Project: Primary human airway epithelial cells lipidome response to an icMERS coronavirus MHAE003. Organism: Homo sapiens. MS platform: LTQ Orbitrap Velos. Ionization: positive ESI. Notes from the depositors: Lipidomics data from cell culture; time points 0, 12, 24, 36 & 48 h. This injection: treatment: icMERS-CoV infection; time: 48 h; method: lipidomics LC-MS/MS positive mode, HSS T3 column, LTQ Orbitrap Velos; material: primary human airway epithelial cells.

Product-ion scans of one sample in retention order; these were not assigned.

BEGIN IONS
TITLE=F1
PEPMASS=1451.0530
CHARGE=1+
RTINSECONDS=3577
564.994 54
607.767 71
683.870 29
703.920 37
706.818 100
724.617 44
926.426 43
948.238 27
961.619 24
973.136 24
1016.226 51
1079.404 24
1255.054 29
1269.750 34
1334.881 22
1373.461 33
1387.556 28
1392.256 70
1393.312 29
1405.560 29
1413.388 22
1424.726 23
END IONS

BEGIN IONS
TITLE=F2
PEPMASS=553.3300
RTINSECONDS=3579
495.489 10
496.481 81
497.449 100
498.135 5
END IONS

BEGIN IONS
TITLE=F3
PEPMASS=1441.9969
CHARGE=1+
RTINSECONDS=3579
345.830 26
626.919 22
654.937 50
671.779 23
673.172 18
722.858 23
727.785 19
738.614 19
779.451 19
789.074 100
849.520 38
927.130 22
1002.798 27
1034.994 21
1089.446 20
1094.041 29
1137.259 51
1208.374 32
1314.745 24
1328.914 19
1357.113 32
1429.590 28
END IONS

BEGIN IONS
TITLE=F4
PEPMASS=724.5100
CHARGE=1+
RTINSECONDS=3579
456.694 5
551.978 5
599.778 9
600.855 13
601.684 5
603.237 4
610.332 7
612.267 4
622.007 6
626.807 7
646.103 4
663.674 49
664.728 66
665.665 54
666.520 6
667.879 7
668.928 9
681.830 100
687.944 4
705.790 6
706.849 29
707.821 11
END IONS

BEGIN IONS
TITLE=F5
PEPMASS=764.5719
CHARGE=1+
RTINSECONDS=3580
184.152 60
186.229 4
358.086 3
563.884 2
572.974 6
578.157 4
579.858 29
584.893 100
587.032 14
602.847 16
603.591 7
607.596 4
609.716 9
652.812 5
662.727 3
663.788 43
664.765 24
665.794 49
706.624 3
730.967 3
745.887 5
END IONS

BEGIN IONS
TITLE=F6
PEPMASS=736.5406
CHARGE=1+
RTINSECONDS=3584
95.085 3
125.000 6
184.073 87
185.077 19
186.077 7
227.199 3
239.747 2
266.284 100
292.300 61
294.309 2
426.367 2
439.202 4
490.436 2
495.269 11
496.261 5
605.529 3
END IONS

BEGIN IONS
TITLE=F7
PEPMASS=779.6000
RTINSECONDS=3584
116.107 100
117.110 14
150.155 3
174.008 3
260.101 3
267.104 3
308.072 3
389.307 9
390.309 14
495.238 5
551.309 7
778.041 4
END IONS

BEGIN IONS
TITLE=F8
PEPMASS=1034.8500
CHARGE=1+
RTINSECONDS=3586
342.916 3
354.682 5
372.670 100
373.418 6
374.250 6
450.438 2
555.739 3
645.661 2
664.972 4
666.088 4
689.619 3
750.899 2
786.744 3
835.001 4
854.083 2
866.030 4
890.606 2
912.077 2
975.196 5
984.046 3
1005.312 4
1017.306 5
END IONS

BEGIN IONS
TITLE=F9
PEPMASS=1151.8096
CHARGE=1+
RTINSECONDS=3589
279.799 53
341.002 40
351.427 49
484.565 71
495.512 49
565.646 50
569.857 100
610.831 71
644.792 71
698.126 40
834.117 83
896.309 56
898.898 37
900.388 38
908.047 57
908.876 59
944.770 65
973.296 78
1024.887 63
1049.309 59
1083.019 82
1134.982 69
END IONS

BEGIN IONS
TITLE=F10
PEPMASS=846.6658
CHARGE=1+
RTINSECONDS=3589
183.992 10
508.672 2
591.829 8
659.857 9
660.834 11
661.877 100
662.665 3
664.814 2
786.984 2
788.186 5
788.879 32
828.298 2
829.005 13
829.927 3
END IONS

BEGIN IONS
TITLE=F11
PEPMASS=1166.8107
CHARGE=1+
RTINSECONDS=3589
343.764 12
539.541 24
586.871 13
604.828 100
636.626 10
680.971 53
697.829 17
752.640 14
766.921 17
799.105 12
814.988 19
850.355 14
914.810 10
947.299 12
967.276 16
1004.733 42
1028.136 15
1049.901 42
1055.372 16
1091.019 73
1109.319 15
1149.220 62
END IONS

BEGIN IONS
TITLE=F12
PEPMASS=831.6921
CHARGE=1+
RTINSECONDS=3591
184.088 100
690.921 2
773.846 5
813.902 14
END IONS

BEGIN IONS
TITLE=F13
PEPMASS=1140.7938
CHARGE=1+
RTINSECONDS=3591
306.026 15
443.474 37
495.432 54
587.128 24
654.983 95
656.192 22
659.713 14
712.802 16
723.844 14
784.972 15
799.989 32
817.066 64
877.582 16
887.104 24
908.912 24
946.194 19
948.865 15
977.974 29
979.149 94
1060.323 57
1123.077 100
1123.986 17
END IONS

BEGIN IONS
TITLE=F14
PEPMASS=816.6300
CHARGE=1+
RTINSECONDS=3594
184.091 100
185.088 26
186.091 9
631.811 11
END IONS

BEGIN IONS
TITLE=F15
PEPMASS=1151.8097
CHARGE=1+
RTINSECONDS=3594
245.158 59
288.692 44
397.250 40
466.174 40
489.574 33
567.794 64
568.971 70
595.777 32
700.333 51
735.089 33
754.998 56
827.862 32
928.406 45
990.041 100
1002.439 61
1018.924 33
1025.510 39
1045.825 44
1052.784 84
1121.778 78
1134.191 93
1146.584 42
END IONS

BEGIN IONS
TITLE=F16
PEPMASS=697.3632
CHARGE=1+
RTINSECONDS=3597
324.248 2
340.174 30
566.779 11
638.844 2
641.694 4
678.856 14
680.352 100
END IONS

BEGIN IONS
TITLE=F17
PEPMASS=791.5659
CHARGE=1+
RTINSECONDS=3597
124.999 3
184.073 100
185.077 30
186.077 23
187.081 3
264.268 5
265.272 2
END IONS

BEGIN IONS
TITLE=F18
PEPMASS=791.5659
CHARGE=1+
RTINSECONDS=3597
184.195 19
186.153 6
605.794 11
606.777 100
611.801 7
629.843 3
773.885 3
END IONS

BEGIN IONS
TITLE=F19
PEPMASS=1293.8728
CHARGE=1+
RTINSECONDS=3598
520.631 19
533.552 14
586.959 26
604.941 19
624.471 18
657.059 12
688.800 13
733.551 18
756.714 14
791.963 12
908.828 11
926.708 18
1010.827 14
1074.905 15
1090.905 21
1102.153 12
1128.437 13
1237.346 22
1258.147 11
1261.324 11
1276.329 100
1277.649 39
END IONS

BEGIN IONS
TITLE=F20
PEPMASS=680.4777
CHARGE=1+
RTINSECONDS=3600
550.943 3
568.414 2
599.830 3
617.167 3
617.893 2
618.775 2
620.949 3
622.728 2
624.787 9
634.978 2
635.957 2
644.853 9
645.832 7
662.010 5
662.867 100
663.689 25
664.742 3
END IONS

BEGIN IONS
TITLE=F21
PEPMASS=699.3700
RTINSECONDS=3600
340.169 10
341.131 9
342.150 16
567.785 8
568.849 7
582.888 2
587.747 3
629.745 2
639.696 2
643.152 4
680.202 6
680.925 10
681.724 40
682.553 100
END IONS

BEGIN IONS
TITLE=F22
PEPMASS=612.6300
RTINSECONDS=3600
357.314 4
436.683 7
438.692 2
450.692 7
452.745 3
464.736 6
466.691 4
468.658 17
478.720 4
480.705 4
482.698 22
494.818 3
496.706 25
510.793 19
524.727 16
538.836 7
556.604 5
576.827 6
577.734 4
578.925 2
594.838 100
595.793 8
END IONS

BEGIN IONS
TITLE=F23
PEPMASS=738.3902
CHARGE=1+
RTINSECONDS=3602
95.086 4
100.999 2
120.966 9
164.008 10
186.094 2
189.809 2
266.284 100
267.287 88
268.290 8
292.296 4
293.302 7
347.387 2
365.901 2
421.287 3
423.113 2
484.821 2
551.329 4
575.538 4
695.497 8
END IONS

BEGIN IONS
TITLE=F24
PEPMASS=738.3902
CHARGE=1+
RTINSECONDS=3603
268.330 24
400.447 13
482.548 8
510.667 4
575.815 6
576.924 3
577.779 5
583.871 6
594.657 5
597.868 9
639.754 5
663.734 50
675.868 3
680.903 3
682.846 6
693.710 9
695.041 19
695.734 100
703.818 4
719.978 11
720.938 28
721.930 7
END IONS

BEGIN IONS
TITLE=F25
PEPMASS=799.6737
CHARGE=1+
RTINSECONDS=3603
184.146 100
185.102 20
186.146 2
658.901 3
659.845 22
782.994 31
END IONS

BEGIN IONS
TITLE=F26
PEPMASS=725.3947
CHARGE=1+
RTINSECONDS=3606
337.401 5
362.798 3
364.386 100
365.411 3
388.409 7
594.978 3
608.903 14
609.961 3
623.673 2
627.749 6
628.798 4
651.810 3
666.723 2
667.758 3
669.798 24
670.741 14
682.874 4
707.766 23
708.801 34
END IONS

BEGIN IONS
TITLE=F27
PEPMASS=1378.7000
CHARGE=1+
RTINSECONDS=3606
481.952 27
485.749 30
508.369 36
564.512 37
693.608 29
773.812 26
790.650 26
812.365 31
812.968 79
829.947 65
841.208 53
842.023 67
968.047 57
1014.043 46
1015.069 72
1033.122 31
1098.074 100
1219.416 41
1266.464 46
1316.972 26
1360.814 58
1372.642 39
END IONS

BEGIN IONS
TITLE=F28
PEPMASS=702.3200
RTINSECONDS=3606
266.283 2
311.257 6
313.273 8
339.289 100
364.260 16
702.320 22
END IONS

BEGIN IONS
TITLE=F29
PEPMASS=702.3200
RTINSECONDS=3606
364.420 100
365.079 10
390.464 10
584.827 3
645.715 3
684.116 6
684.819 22
685.714 2
END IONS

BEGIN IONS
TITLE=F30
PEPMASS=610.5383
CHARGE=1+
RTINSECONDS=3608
312.374 11
313.391 28
338.398 14
340.421 38
355.219 12
356.235 13
357.326 3
480.735 4
499.562 5
554.358 2
555.615 100
576.703 61
577.573 2
592.980 10
593.869 20
594.753 41
END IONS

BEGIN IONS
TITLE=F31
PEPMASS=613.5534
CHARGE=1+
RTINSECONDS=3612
409.721 5
441.750 5
451.693 5
455.655 8
465.825 5
468.709 5
469.660 14
479.862 6
483.711 12
484.733 5
497.776 11
498.704 5
511.836 15
512.869 5
525.763 15
526.864 5
539.793 14
540.855 6
557.475 11
558.702 44
595.881 100
596.841 51
END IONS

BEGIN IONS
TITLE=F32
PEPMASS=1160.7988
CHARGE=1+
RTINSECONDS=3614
511.451 30
534.581 40
540.623 24
571.508 41
608.721 41
652.124 28
656.865 83
733.709 38
752.883 29
836.891 45
937.815 36
998.596 100
999.480 87
1002.993 38
1049.351 31
1062.201 29
1083.660 58
1126.133 27
1128.518 24
1133.718 25
1143.349 77
1144.548 72
END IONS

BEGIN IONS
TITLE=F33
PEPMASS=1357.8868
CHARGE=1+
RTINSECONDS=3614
669.970 17
699.726 16
745.031 36
774.143 9
787.994 12
789.015 84
789.909 100
790.868 23
872.900 10
883.892 13
975.128 10
1059.723 23
1065.893 14
1155.314 41
1176.693 13
1224.830 9
1285.248 18
1287.581 9
1295.409 14
1308.766 17
1326.616 17
1341.254 21
END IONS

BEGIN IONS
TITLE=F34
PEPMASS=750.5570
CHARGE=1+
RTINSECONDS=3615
104.059 4
120.967 6
164.008 12
167.135 4
184.073 100
185.077 27
186.078 14
192.860 4
202.149 4
471.997 4
539.155 5
609.594 5
631.546 5
682.167 5
707.501 12
END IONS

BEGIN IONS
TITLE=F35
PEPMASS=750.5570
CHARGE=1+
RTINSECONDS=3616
184.107 52
185.160 13
186.220 7
361.386 10
479.663 8
563.938 7
578.946 5
607.828 7
608.734 7
609.726 36
626.828 18
627.826 8
663.733 10
686.872 6
687.803 9
690.767 6
692.975 5
706.854 8
707.767 100
732.009 9
732.969 20
733.819 10
END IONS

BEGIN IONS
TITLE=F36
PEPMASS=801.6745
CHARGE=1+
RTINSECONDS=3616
184.150 100
185.162 7
412.492 3
617.856 3
659.654 2
661.034 2
661.811 15
679.782 5
759.762 51
784.870 7
END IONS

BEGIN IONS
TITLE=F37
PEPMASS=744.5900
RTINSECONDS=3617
184.108 91
378.353 2
379.439 2
390.410 4
391.435 6
392.452 4
404.447 2
406.417 3
480.541 3
504.500 11
603.764 100
604.814 2
612.815 4
613.855 9
684.800 4
725.890 4
726.911 10
END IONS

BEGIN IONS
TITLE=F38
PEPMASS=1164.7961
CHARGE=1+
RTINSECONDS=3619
277.968 30
523.434 19
552.480 60
584.619 17
587.475 25
604.506 32
612.953 43
645.787 22
653.540 17
678.062 60
757.875 17
822.893 28
922.930 23
952.307 37
954.714 29
1002.036 31
1003.156 67
1024.831 36
1053.113 47
1105.262 37
1109.660 25
1147.250 100
END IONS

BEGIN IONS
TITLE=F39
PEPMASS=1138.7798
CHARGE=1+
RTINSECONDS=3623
368.420 30
500.518 34
535.544 27
552.563 50
603.859 19
634.871 17
641.716 17
650.876 33
659.817 24
745.813 22
809.811 22
851.434 16
856.763 26
878.990 15
922.078 22
927.070 21
976.989 21
1026.098 28
1027.238 14
1079.497 32
1107.187 28
1121.279 100
END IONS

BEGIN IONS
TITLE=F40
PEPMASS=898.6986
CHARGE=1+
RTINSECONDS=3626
184.167 9
210.255 24
603.855 9
612.934 6
631.945 8
632.731 9
713.927 64
722.844 8
728.928 10
746.920 7
758.817 7
785.993 16
786.898 24
812.182 10
813.131 12
838.964 19
839.931 17
840.921 83
863.163 8
866.955 10
880.862 100
881.751 20
END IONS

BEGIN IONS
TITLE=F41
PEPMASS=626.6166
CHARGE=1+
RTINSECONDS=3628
299.302 7
414.651 8
426.709 4
482.749 3
510.749 3
513.402 3
514.575 5
563.506 4
568.945 12
569.795 10
570.622 100
571.766 2
591.792 4
607.923 4
608.809 70
609.725 8
END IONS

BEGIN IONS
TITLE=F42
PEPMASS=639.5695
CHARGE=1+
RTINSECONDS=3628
283.355 33
305.364 46
312.353 20
384.699 4
415.291 4
483.477 3
495.755 4
497.744 4
501.557 4
527.717 14
547.794 3
565.797 9
576.896 3
579.707 4
583.581 63
585.776 4
603.851 9
604.731 18
609.801 4
620.813 25
621.810 100
622.749 16
END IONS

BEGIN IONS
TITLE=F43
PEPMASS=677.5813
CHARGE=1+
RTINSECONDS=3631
184.207 2
314.384 3
364.430 7
551.635 3
565.622 13
578.807 3
603.681 6
617.834 11
618.923 3
619.693 3
621.625 100
622.427 2
631.858 3
632.874 3
642.074 4
645.763 2
649.917 2
659.133 11
659.839 49
660.839 21
END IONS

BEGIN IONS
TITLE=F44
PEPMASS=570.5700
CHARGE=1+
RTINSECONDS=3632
551.821 100
552.758 26
END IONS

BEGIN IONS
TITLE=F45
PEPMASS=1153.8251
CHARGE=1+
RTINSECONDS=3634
393.194 10
495.181 13
498.581 61
516.611 16
540.462 23
589.826 14
593.433 13
650.041 11
668.024 17
669.081 21
710.354 11
726.012 10
770.173 21
829.954 17
855.955 13
888.492 22
993.000 33
1043.213 53
1095.016 34
1119.391 11
1121.579 10
1137.143 100
END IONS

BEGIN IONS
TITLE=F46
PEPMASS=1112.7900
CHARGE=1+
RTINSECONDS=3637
427.452 27
460.101 29
485.513 59
507.367 35
508.550 46
509.750 62
512.908 29
526.381 30
557.766 35
600.008 27
604.789 44
611.928 49
625.942 58
788.863 27
909.282 29
984.573 41
1000.970 31
1025.019 41
1031.913 100
1053.169 36
1095.242 88
1107.295 38
END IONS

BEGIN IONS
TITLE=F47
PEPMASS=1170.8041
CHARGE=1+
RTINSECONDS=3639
557.227 10
566.981 13
581.532 12
603.947 15
624.952 14
646.779 10
666.843 25
669.117 25
669.960 22
682.000 21
684.998 100
747.984 10
810.966 25
840.731 37
876.801 11
937.907 13
946.267 11
1009.129 87
1028.854 17
1152.512 32
1153.390 75
1154.222 14
END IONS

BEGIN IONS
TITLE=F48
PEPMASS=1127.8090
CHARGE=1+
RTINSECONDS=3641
497.481 45
498.398 33
517.494 81
523.539 35
539.577 84
541.385 43
542.605 47
543.560 48
604.786 35
626.611 34
691.923 52
761.375 42
834.073 39
923.755 48
956.095 41
970.317 41
999.468 59
1011.989 43
1016.260 48
1054.105 100
1071.835 69
1096.073 61
END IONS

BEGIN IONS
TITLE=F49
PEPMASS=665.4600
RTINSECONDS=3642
552.598 8
553.607 5
607.823 13
608.693 100
609.599 69
610.312 4
END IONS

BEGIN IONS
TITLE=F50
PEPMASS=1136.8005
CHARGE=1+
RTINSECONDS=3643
262.730 11
270.292 8
597.902 10
632.819 12
650.841 49
656.624 10
713.458 15
715.673 15
797.024 19
808.516 8
813.065 27
817.103 15
826.004 22
831.263 17
864.089 8
973.709 31
974.820 89
988.664 100
1025.063 11
1045.372 21
1087.737 9
1129.183 8
END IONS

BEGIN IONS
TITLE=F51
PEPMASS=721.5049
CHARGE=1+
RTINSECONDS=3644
184.132 100
371.193 7
372.239 4
417.751 4
466.439 8
483.684 7
581.843 7
585.801 3
621.626 35
622.403 5
659.965 3
663.644 51
664.848 11
666.832 7
675.741 5
676.942 29
677.779 73
686.146 3
687.945 5
703.971 23
704.876 21
705.822 21
END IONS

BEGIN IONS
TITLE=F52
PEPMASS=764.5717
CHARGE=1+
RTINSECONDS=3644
100.112 3
102.128 5
164.008 2
184.073 100
185.077 24
186.077 10
292.300 4
293.304 6
365.341 22
665.453 2
721.526 2
END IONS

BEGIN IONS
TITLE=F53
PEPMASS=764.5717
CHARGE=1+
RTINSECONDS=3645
184.099 99
185.220 35
186.168 11
537.686 4
577.911 4
578.829 6
579.822 61
623.907 10
635.597 6
663.752 48
664.696 52
665.755 100
666.871 8
677.839 5
690.198 4
706.912 11
707.772 7
708.747 5
721.806 29
729.923 8
745.951 10
747.039 33
END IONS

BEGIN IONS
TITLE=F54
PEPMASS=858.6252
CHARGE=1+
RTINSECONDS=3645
102.010 3
113.107 4
178.943 3
181.106 3
184.073 100
185.076 12
194.159 3
244.180 3
246.088 51
431.942 3
437.018 3
780.908 3
808.036 3
END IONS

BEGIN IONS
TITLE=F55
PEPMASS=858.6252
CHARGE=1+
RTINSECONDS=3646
184.184 12
185.180 5
195.115 5
196.238 33
246.230 15
506.609 2
542.733 3
602.792 3
603.860 4
673.830 100
675.699 3
716.763 2
717.840 26
732.042 2
745.828 4
747.107 3
795.994 2
799.205 3
800.699 11
840.244 15
840.995 14
841.701 5
END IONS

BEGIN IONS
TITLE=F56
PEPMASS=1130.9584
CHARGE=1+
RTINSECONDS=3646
500.694 7
517.594 9
529.533 8
539.739 8
543.527 8
553.808 8
626.984 60
628.954 13
644.922 100
761.820 11
781.778 9
806.997 15
880.038 11
918.660 8
948.235 21
969.124 33
991.301 13
999.022 8
1013.159 13
1019.142 21
1026.179 38
1113.406 24
END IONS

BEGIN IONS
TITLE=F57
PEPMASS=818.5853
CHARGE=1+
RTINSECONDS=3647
142.123 4
146.981 6
156.138 16
184.073 100
185.076 26
186.077 22
187.080 4
434.793 2
551.317 3
633.580 6
759.531 5
END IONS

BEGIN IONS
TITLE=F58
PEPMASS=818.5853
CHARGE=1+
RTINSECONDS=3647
184.116 4
632.774 3
633.794 100
634.665 4
663.650 54
677.806 7
759.849 9
775.718 3
800.923 3
END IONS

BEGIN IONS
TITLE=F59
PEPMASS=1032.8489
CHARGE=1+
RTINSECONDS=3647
430.421 64
446.509 22
469.860 28
472.382 40
520.053 28
564.856 22
565.837 40
621.563 25
644.858 26
694.688 33
792.861 23
838.229 25
920.851 26
930.839 28
938.975 21
956.966 64
964.087 32
973.372 29
975.058 34
1015.123 100
1016.145 23
1024.013 32
END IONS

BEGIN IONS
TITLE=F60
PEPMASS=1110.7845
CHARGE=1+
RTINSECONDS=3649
258.305 16
367.713 17
412.956 13
457.405 19
498.599 28
508.299 13
549.202 16
624.782 65
653.405 34
701.342 16
809.882 17
889.074 40
931.340 41
949.119 25
968.141 61
988.665 35
994.054 28
1033.102 14
1054.277 19
1075.494 15
1099.774 100
1106.712 16
END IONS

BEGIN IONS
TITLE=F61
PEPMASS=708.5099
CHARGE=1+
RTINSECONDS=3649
184.073 33
185.077 6
186.077 3
495.268 10
551.327 42
607.390 100
663.453 91
END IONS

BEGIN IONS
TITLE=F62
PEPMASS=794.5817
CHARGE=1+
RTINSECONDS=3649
95.086 5
99.024 3
120.966 27
146.982 12
159.984 4
164.008 40
184.073 100
226.081 4
515.479 5
551.318 5
631.562 28
632.631 5
653.547 45
735.532 13
751.518 6
END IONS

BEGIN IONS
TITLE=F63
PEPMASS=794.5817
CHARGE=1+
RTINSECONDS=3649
184.186 9
369.669 4
467.701 5
495.708 3
605.855 3
607.741 9
609.897 2
613.831 4
615.030 3
632.830 14
639.841 18
653.833 90
670.967 3
671.842 12
734.843 9
735.752 94
738.923 5
751.786 100
753.023 4
755.748 4
759.874 7
776.901 24
END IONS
